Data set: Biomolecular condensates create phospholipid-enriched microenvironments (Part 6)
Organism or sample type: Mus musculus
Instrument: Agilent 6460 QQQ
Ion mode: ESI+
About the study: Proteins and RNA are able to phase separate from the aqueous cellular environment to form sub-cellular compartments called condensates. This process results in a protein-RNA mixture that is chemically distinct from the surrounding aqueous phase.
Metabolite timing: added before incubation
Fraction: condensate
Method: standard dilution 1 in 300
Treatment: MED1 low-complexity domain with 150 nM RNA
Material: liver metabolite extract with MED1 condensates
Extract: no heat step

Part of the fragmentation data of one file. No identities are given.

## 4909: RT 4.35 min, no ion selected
<mz_array>184.1000</mz_array>
<intensity_array>999</intensity_array>

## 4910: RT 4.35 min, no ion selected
<mz_array>346.3000</mz_array>
<intensity_array>999</intensity_array>

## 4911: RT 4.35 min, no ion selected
<mz_array>627.5000</mz_array>
<intensity_array>999</intensity_array>

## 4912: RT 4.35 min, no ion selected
<mz_array>649.5000</mz_array>
<intensity_array>999</intensity_array>

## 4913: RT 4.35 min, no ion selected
<mz_array>184.1000</mz_array>
<intensity_array>999</intensity_array>

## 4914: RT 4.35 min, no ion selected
<mz_array>623.5000</mz_array>
<intensity_array>999</intensity_array>

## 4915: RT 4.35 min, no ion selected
<mz_array>570.6000</mz_array>
<intensity_array>999</intensity_array>

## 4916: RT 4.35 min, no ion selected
<mz_array>184.1000</mz_array>
<intensity_array>999</intensity_array>

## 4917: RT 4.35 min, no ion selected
<mz_array>603.5000</mz_array>
<intensity_array>999</intensity_array>

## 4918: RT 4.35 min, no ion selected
<mz_array>184.1000</mz_array>
<intensity_array>999</intensity_array>

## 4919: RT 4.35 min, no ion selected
<mz_array>575.5000</mz_array>
<intensity_array>999</intensity_array>

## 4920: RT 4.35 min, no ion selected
<mz_array>346.3000</mz_array>
<intensity_array>999</intensity_array>
